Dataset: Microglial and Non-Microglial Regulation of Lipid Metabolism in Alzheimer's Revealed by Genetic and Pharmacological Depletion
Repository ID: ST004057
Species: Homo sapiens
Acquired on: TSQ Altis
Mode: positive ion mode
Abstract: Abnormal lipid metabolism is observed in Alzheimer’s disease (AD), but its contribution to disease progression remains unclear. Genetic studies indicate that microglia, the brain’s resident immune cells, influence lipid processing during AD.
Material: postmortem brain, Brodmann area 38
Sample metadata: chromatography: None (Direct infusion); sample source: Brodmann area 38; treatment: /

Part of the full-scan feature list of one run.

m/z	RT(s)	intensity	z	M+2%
525.3	6	3.8e5	-	-
411.2	6	3.6e5	1	-
246.1	6	3.6e5	-	-
598.4	6	3.4e5	-	-
532.3	6	3.4e5	-	-
481.1	6	2.6e5	-	-
228.1	6	2.6e5	-	-
461.1	6	2.4e5	-	-
524.5	6	2.4e5	-	-
428.2	6	1.7e5	-	-
555.1	6	1.6e5	-	-
211.1	6	1.3e6	-	-
517.2	6	8.3e5	1	-
516.2	6	7.5e5	-	-
421.2	6	5.9e5	1	-
519.2	6	5.2e5	-	-
409.2	6	4.8e5	1	-
374.2	6	3.0e5	-	-
375.1	6	2.7e5	-	-
315.1	6	2.7e5	-	-
399.2	6	2.3e5	-	-
462.2	6	1.5e5	-	-
572.3	6	1.4e5	-	-
277.1	7	1.5e6	1	-
255.1	7	5.9e5	-	-
367.1	7	5.4e5	1	-
276.2	7	4.7e5	-	-
254.1	7	3.9e5	-	-
463.2	7	3.8e5	1	-
359.1	7	3.0e5	-	-
507.3	7	2.7e5	-	-
585.5	7	2.5e5	-	-
452.2	7	2.4e5	-	-
395.2	7	2.4e5	-	-
203.0	7	2.0e5	-	-
506.3	7	1.8e5	-	-
335.1	8	3.2e6	-	-
425.2	8	9.8e5	1	-
424.2	8	8.3e5	-	-
355.1	8	7.6e5	1	-
232.1	8	6.5e5	-	-
423.4	8	5.9e5	-	-
508.2	8	4.7e5	1	-
561.3	8	4.7e5	1	-
427.2	8	4.7e5	-	-
293.1	8	4.4e5	-	-
441.3	8	4.2e5	1	-
440.2	8	3.8e5	-	-
496.3	8	3.2e5	1	-
292.1	8	3.1e5	-	-
529.3	8	2.9e5	1	-
334.3	8	2.8e5	-	-
273.1	9	1.9e6	-	-
249.1	9	1.6e6	-	-
321.1	9	1.3e6	-	-
209.0	9	9.7e5	-	-
272.1	9	6.9e5	-	-
492.2	9	6.9e5	-	-
309.1	9	6.0e5	1	-
544.3	9	4.6e5	-	-
369.2	9	4.5e5	-	-
493.2	9	4.5e5	1	-
361.2	9	4.1e5	1	-
248.1	9	3.3e5	-	-
400.4	9	3.1e5	-	-
536.3	9	2.9e5	-	-
401.3	9	2.4e5	-	-
565.3	9	2.4e5	-	-
513.4	9	2.3e5	-	-
208.1	9	1.6e5	-	-
320.2	9	1.6e5	-	-
543.4	9	1.5e5	-	-
566.2	9	1.4e5	-	-
585.0	9	1.4e5	-	-
349.1	10	3.4e6	1	-
339.1	10	1.2e6	1	16
223.1	10	1.1e6	1	-
289.1	10	9.7e5	-	-
307.1	10	9.6e5	1	-
348.2	10	8.0e5	-	-
546.3	10	7.6e5	1	-
592.5	10	7.1e5	1	18
377.2	10	4.9e5	-	-
267.1	10	4.8e5	-	-
375.2	10	3.8e5	-	-
288.1	10	3.3e5	-	-
573.9	10	2.4e5	-	-
376.3	10	2.3e5	-	-
573.2	10	1.8e5	-	-
478.2	10	1.7e5	-	-
306.3	10	1.7e5	-	-
572.7	10	1.6e5	-	-
446.2	10	1.4e5	-	-
472.3	10	6.5e5	-	-
499.3	10	5.5e5	1	26
342.2	10	4.9e5	-	-
298.1	10	4.4e5	-	-
216.0	10	4.2e5	-	-
473.3	10	4.1e5	1	12
343.1	10	3.8e5	-	-
582.2	10	3.4e5	-	-
502.3	10	3.3e5	1	-
522.3	10	2.8e5	-	-
548.3	10	2.4e5	-	-
549.2	10	2.1e5	1	-
385.2	10	1.9e5	-	-
434.3	10	1.6e5	-	-
568.4	10	1.6e5	-	-
277.1	11	1.1e6	1	-
214.1	11	1.1e6	-	-
351.1	11	1.0e6	1	-
296.0	11	1.0e6	-	-
441.3	11	6.4e5	-	-
415.2	11	5.8e5	-	-
297.1	11	5.1e5	-	-
243.0	11	5.0e5	-	-
531.3	11	5.0e5	-	-
429.2	11	4.1e5	-	-
210.0	11	3.5e5	-	-
215.0	11	3.1e5	-	-
416.2	11	2.9e5	-	-
228.1	11	2.8e5	-	-
595.9	11	2.6e5	-	-
569.4	11	2.3e5	-	-
450.3	11	2.2e5	-	-
467.1	11	2.2e5	1	-
585.8	11	2.0e5	-	-
596.6	11	2.0e5	-	-
567.8	11	1.8e5	-	-
338.0	12	1.4e6	-	-
239.0	12	1.3e6	1	-
225.0	12	6.6e5	-	-
361.1	12	5.7e5	1	-
363.2	12	5.6e5	-	-
506.2	12	5.4e5	1	-
533.3	12	4.2e5	1	-
238.0	12	4.2e5	-	-
271.1	12	3.7e5	-	-
317.1	12	3.1e5	-	-
460.2	12	3.0e5	-	-
206.0	12	2.6e5	-	-
552.3	12	2.4e5	-	-
448.1	12	2.3e5	-	-
316.0	12	2.1e5	-	-
414.3	12	1.6e5	-	-
436.2	12	1.5e5	-	-
301.1	13	1.7e6	1	19
299.1	13	1.5e6	1	-
348.1	13	5.0e5	-	-
328.1	13	2.6e5	-	-
530.4	13	2.2e5	-	-
558.3	13	2.2e5	-	-
470.3	13	1.9e5	-	-
492.2	13	1.8e5	-	-
371.2	13	1.7e5	-	-
389.2	13	1.5e5	-	-
520.3	13	1.4e5	-	-
370.2	13	1.4e5	-	-
213.1	14	2.1e6	-	-
381.1	14	1.7e6	1	-
269.0	14	9.6e5	-	-
291.1	14	7.3e5	-	-
380.2	14	6.7e5	-	-
307.1	14	6.7e5	-	-
379.2	14	6.4e5	-	-
306.1	14	5.4e5	-	-
393.2	14	4.9e5	1	-
332.2	14	3.9e5	-	-
580.3	14	3.4e5	-	-
230.1	14	2.8e5	-	-
333.1	14	2.8e5	1	-
495.3	14	2.5e5	-	-
579.4	14	2.4e5	-	-
516.3	14	2.3e5	-	-
378.2	14	2.2e5	-	-
535.2	14	1.9e5	-	-
543.2	14	1.7e5	-	-
443.2	14	1.6e5	-	-
518.3	14	1.5e5	-	-
484.4	14	1.5e5	-	-
485.2	14	1.5e5	-	-
430.2	14	1.4e5	-	-
453.2	14	1.4e5	-	-
221.0	14	8.8e5	1	-
574.4	14	5.8e5	-	-
293.1	14	5.6e5	-	-
220.1	14	4.5e5	-	-
255.1	14	4.2e5	1	-
575.3	14	3.8e5	1	24
526.3	14	2.8e5	-	-
464.4	14	2.4e5	-	-
598.2	14	2.1e5	-	-
527.1	14	1.8e5	-	-
465.2	14	1.8e5	-	-
330.1	14	1.6e5	-	-
337.1	15	4.8e6	1	-
311.1	15	1.3e6	1	-
325.2	15	7.8e5	1	-
232.0	15	6.6e5	-	-
402.2	15	5.6e5	1	-
401.3	15	4.6e5	-	-
439.2	15	4.3e5	1	-
568.3	15	3.4e5	-	-
436.3	15	3.0e5	-	-
298.1	15	2.6e5	-	-
533.3	15	2.1e5	-	-
258.1	15	2.0e5	-	-
233.0	16	2.2e6	1	-
225.0	16	1.8e6	-	-
227.0	16	1.3e6	1	-
581.2	16	1.2e6	-	-
397.1	16	9.0e5	1	-
309.1	16	8.5e5	-	-
391.2	16	6.4e5	1	-
226.0	16	5.5e5	-	-
524.3	16	4.0e5	1	-
329.2	16	3.2e5	-	-
483.2	16	3.1e5	-	-
545.2	16	2.6e5	-	-
486.2	16	2.1e5	-	-
224.1	16	2.0e5	-	-
449.1	16	1.6e5	-	-
487.3	16	1.5e5	-	-
279.1	17	6.6e7	1	2
273.1	17	2.9e6	1	-
264.1	17	2.0e6	1	-
277.1	17	1.7e6	1	-
275.1	17	1.3e6	1	-
588.4	17	1.1e6	1	-
441.1	17	8.6e5	-	-
587.3	17	7.2e5	1	-
212.1	17	5.2e5	-	-
272.2	17	4.3e5	-	-
385.1	17	3.5e5	-	-
513.3	17	3.3e5	1	23
591.3	17	3.1e5	1	-
557.1	17	3.1e5	-	-
408.2	17	2.8e5	-	-
283.1	17	2.7e5	-	-
384.3	17	2.6e5	-	-
248.1	17	2.2e5	-	-
344.2	17	1.7e5	-	-
409.2	17	1.4e5	-	-
299.1	18	1.1e6	1	-
289.1	18	1.1e6	1	-
437.3	18	6.2e5	1	-
412.1	18	4.0e5	-	-
416.1	18	3.9e5	1	-
373.1	18	3.5e5	1	-
495.1	18	2.4e5	-	-
413.2	18	2.3e5	-	-
496.3	18	2.2e5	-	-
542.2	18	2.2e5	-	-
494.2	18	2.0e5	-	-
345.1	18	1.7e5	1	-
543.1	18	1.5e5	-	-
493.4	18	1.4e5	-	-
239.0	18	2.6e6	1	-
237.1	18	2.3e6	-	-
321.1	18	1.7e6	-	-
423.1	18	7.8e5	-	-
238.0	18	6.9e5	-	-
501.3	18	5.5e5	-	-
372.1	18	4.8e5	-	-
422.2	18	4.6e5	-	-
236.1	18	4.4e5	-	-
544.4	18	3.5e5	-	-
343.1	18	3.0e5	-	-
502.2	18	3.0e5	-	-
342.1	18	2.1e5	-	-
375.1	18	1.6e5	-	-
578.5	18	1.6e5	-	-
251.1	19	1.9e6	1	18
305.1	19	1.0e6	-	-
304.2	19	9.7e5	-	-
597.3	19	5.8e5	1	-
402.2	19	5.0e5	-	-
518.3	19	3.8e5	1	-
323.2	19	3.2e5	1	-
446.1	19	2.8e5	1	-
370.2	19	2.2e5	-	-
530.3	19	1.8e5	-	-
353.1	20	1.4e6	1	-
329.1	20	7.6e5	-	-
480.1	20	5.3e5	1	8
339.1	20	3.3e5	1	-
383.1	20	3.3e5	1	-
445.2	20	3.2e5	-	-
352.3	20	3.0e5	-	-
596.4	20	2.8e5	-	-
320.2	20	2.5e5	-	-
356.2	20	2.4e5	-	-
465.2	20	2.2e5	-	-
522.3	20	2.2e5	-	-
554.3	20	2.0e5	-	-
407.1	20	2.0e5	1	-
521.4	20	1.7e5	-	-
558.4	20	1.5e5	-	-
209.0	21	7.5e5	-	-
331.1	21	6.9e5	1	-
371.0	21	6.7e5	-	-
286.1	21	6.1e5	-	-
330.2	21	5.5e5	-	-
508.2	21	5.3e5	1	6
405.2	21	3.9e5	1	-
220.1	21	3.2e5	-	-
230.1	21	2.8e5	-	-
450.2	21	2.1e5	-	-
584.3	21	2.0e5	-	-
466.3	21	1.9e5	-	-
282.1	21	1.8e5	-	-
467.2	21	1.7e5	-	-
525.3	21	1.7e5	-	-
404.1	21	1.5e5	-	-
583.6	21	1.5e5	-	-
344.2	21	1.4e5	-	-
261.0	22	7.7e6	-	-
285.1	22	1.7e6	-	-
381.1	22	7.4e5	1	-
423.2	22	6.1e5	-	-
400.2	22	5.6e5	1	-
507.3	22	4.9e5	-	-
260.1	22	4.9e5	-	-
322.1	22	3.9e5	-	-
599.4	22	3.5e5	-	-
546.4	22	2.9e5	1	-
201.0	22	2.8e5	-	-
425.4	22	2.7e5	1	-
259.2	22	2.5e5	-	-
399.4	22	2.4e5	-	-
473.2	22	2.2e5	1	16
559.4	22	2.1e5	1	-
505.5	22	2.1e5	-	-
426.2	22	1.5e5	-	-
497.4	22	1.4e5	-	-
498.2	22	1.4e5	-	-
309.2	22	1.8e6	-	-
311.1	22	1.6e6	1	-
253.1	22	1.3e6	1	14
350.1	22	1.1e6	-	-
310.1	22	7.1e5	-	-
351.2	22	6.0e5	-	-
464.3	22	5.7e5	-	-
573.4	22	5.0e5	-	-
551.4	22	4.7e5	1	-
463.2	22	4.1e5	-	-
574.3	22	3.9e5	1	-
535.4	22	1.9e5	-	-
551.0	22	1.7e5	-	-
414.3	22	1.6e5	-	-
488.3	22	1.5e5	-	-
536.2	22	1.5e5	-	-
207.0	23	1.0e6	1	-
267.0	23	8.4e5	-	-
313.2	23	7.8e5	1	-
448.2	23	7.3e5	1	2
266.1	23	6.3e5	-	-
563.4	23	5.9e5	1	-
251.0	23	5.6e5	-	-
503.2	23	5.3e5	1	-
363.2	23	4.5e5	-	-
579.3	23	3.7e5	-	-
593.4	23	3.2e5	-	-
403.3	23	2.9e5	-	-
447.4	23	2.4e5	-	-
594.2	23	2.2e5	-	-
595.3	23	1.9e5	-	-
562.7	23	1.7e5	-	-
489.1	23	1.3e5	1	-
233.1	24	1.7e6	-	-
234.0	24	1.2e6	-	-
355.1	24	7.6e5	-	-
397.2	24	5.2e5	1	4
341.1	24	4.6e5	1	-
441.9	24	3.4e5	-	-
354.2	24	3.2e5	-	-
530.3	24	2.9e5	1	-
545.4	24	2.3e5	-	-
479.2	24	2.2e5	1	-
576.5	24	2.1e5	-	-
316.1	24	2.0e5	-	-
575.9	24	1.7e5	1	-
457.2	24	1.5e5	-	-
209.1	25	1.1e6	-	-
335.1	25	1.0e6	1	-
299.1	25	9.2e5	1	-
211.0	25	8.9e5	1	-
321.1	25	8.5e5	-	-
353.1	25	6.2e5	-	-
210.0	25	5.9e5	-	-
352.1	25	5.7e5	-	-
566.3	25	5.4e5	1	13
596.4	25	5.2e5	1	-
560.2	25	4.1e5	1	-
214.1	25	2.8e5	-	-
230.1	25	2.6e5	-	-
227.0	25	2.5e5	-	-
278.1	25	2.2e5	-	-
275.1	25	2.1e5	-	-
451.4	25	2.0e5	-	-
